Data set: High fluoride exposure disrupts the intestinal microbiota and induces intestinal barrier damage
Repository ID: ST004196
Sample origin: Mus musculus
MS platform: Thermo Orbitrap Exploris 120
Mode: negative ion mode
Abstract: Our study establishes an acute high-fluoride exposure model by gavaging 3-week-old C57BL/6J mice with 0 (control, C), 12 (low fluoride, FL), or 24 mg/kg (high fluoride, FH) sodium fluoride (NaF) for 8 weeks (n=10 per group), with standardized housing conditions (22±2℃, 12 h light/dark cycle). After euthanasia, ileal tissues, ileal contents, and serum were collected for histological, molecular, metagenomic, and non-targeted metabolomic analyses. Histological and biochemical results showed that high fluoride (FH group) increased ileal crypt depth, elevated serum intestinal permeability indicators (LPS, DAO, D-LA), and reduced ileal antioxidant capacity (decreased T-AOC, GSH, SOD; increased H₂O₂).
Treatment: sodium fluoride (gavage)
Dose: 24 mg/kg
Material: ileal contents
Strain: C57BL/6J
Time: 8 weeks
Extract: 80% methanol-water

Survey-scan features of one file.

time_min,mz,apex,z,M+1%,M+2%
3.26,162.8388,6.8e5,-,-,-
3.26,160.8417,6.3e5,-,-,-
3.27,216.0874,7.7e5,1,8,-
3.28,369.1771,1.8e6,1,17,-
3.28,341.1820,5.8e5,1,18,-
3.28,453.1110,5.0e5,-,-,-
3.28,249.0798,4.6e5,1,13,-
3.28,500.2352,8.8e5,1,29,-
3.29,87.0086,1.8e6,-,-,-
3.29,75.0086,1.5e6,-,-,-
3.29,260.1498,1.1e6,1,12,-
3.29,128.0350,8.5e5,-,-,-
3.29,393.0377,5.3e5,1,21,-
3.29,356.1078,4.6e5,-,-,-
3.29,263.0591,4.6e5,-,-,-
3.29,329.0901,4.4e5,-,-,-
3.29,284.1610,1.9e6,1,14,-
3.29,275.1033,8.7e5,1,19,-
3.29,269.1026,8.4e5,-,-,-
3.29,315.0957,6.1e5,1,12,-
3.29,600.2626,4.7e5,-,-,-
3.30,617.2546,9.4e5,1,27,-
3.30,344.1816,4.5e5,1,29,-
3.30,290.1140,7.3e5,1,14,-
3.30,294.1265,6.8e5,-,-,-
3.30,534.1904,6.3e5,1,21,-
3.30,425.1415,6.2e5,1,13,-
3.30,321.1003,5.2e5,1,11,-
3.30,356.1205,4.5e5,-,-,-
3.31,417.1028,3.6e6,1,17,-
3.31,278.1062,7.5e5,1,14,-
3.31,425.1651,5.5e5,1,18,-
3.31,280.0820,4.7e5,-,-,-
3.31,779.3756,4.4e5,1,26,-
3.31,255.0327,6.3e5,-,-,-
3.31,316.1870,5.1e5,1,15,-
3.31,284.1246,2.1e6,1,12,-
3.31,252.0872,1.4e6,1,14,-
3.31,503.1780,7.7e5,1,28,-
3.31,314.1351,5.7e5,-,-,-
3.31,138.0557,5.4e5,-,-,-
3.31,182.0455,4.8e5,-,-,-
3.32,286.1767,2.3e6,1,13,-
3.32,365.1445,2.2e6,1,17,4
3.32,554.2821,1.6e6,1,29,6
3.32,265.0747,8.9e5,1,11,-
3.32,300.0177,7.7e5,1,12,-
3.32,411.0739,4.2e5,-,-,-
3.33,243.1709,1.9e6,1,15,-
3.33,260.1036,1.1e6,1,14,-
3.33,318.1453,1.0e6,1,17,-
3.33,590.2590,4.5e5,1,30,32
3.33,447.1139,8.5e5,1,19,-
3.33,261.0876,5.5e5,1,12,-
3.33,303.0174,4.2e5,-,-,-
3.34,382.1134,1.2e6,1,19,-
3.34,220.0645,4.8e5,-,-,-
3.35,537.1817,9.6e5,1,24,-
3.35,524.2720,6.2e5,1,27,-
3.35,583.1882,4.9e5,1,31,-
3.35,399.1875,9.9e5,1,17,-
3.35,172.9910,4.7e5,-,-,-
3.36,242.0221,3.5e6,1,11,33
3.36,269.0410,3.2e6,1,11,-
3.36,413.0983,1.4e6,1,27,17
3.36,162.0557,4.5e5,-,-,-
3.36,193.0536,8.8e5,1,8,-
3.36,366.8865,6.4e5,1,16,93
3.36,352.1028,6.0e5,1,19,-
3.36,137.0241,5.2e5,-,-,-
3.37,422.1560,2.2e6,1,18,5
3.37,391.1232,1.4e6,1,16,-
3.38,286.1766,7.6e5,-,-,-
3.38,431.0823,5.3e5,1,19,-
3.38,328.1507,5.0e5,-,-,-
3.38,335.1342,4.7e5,1,12,-
3.38,246.0978,7.5e5,1,13,-
3.38,275.0226,7.1e5,1,12,-
3.38,417.1758,5.9e5,1,25,-
3.38,397.0985,5.3e5,-,-,-
3.38,318.1090,4.9e5,1,20,-
3.39,242.9964,1.8e6,-,-,-
3.39,628.3302,1.1e6,1,33,-
3.39,263.1396,6.7e5,1,17,-
3.39,347.0434,6.2e5,1,16,-
3.39,179.0346,4.7e5,-,-,-
3.39,333.0279,3.4e6,1,13,4
3.39,514.1560,1.0e6,1,25,-
3.39,584.2936,4.7e5,-,-,-
3.40,188.0924,9.4e5,1,10,-
3.40,241.1189,5.5e5,1,16,-
3.40,356.1817,1.1e6,1,16,-
3.40,470.2612,8.7e5,1,24,-
3.40,433.2071,8.7e5,1,20,-
3.40,160.8416,7.5e5,-,-,-
3.40,337.1498,7.0e5,1,17,-
3.41,435.1286,1.5e6,1,24,-
3.41,253.1076,6.5e5,1,16,-
3.41,342.1184,5.7e5,1,16,-
3.41,252.0872,3.2e6,1,16,-
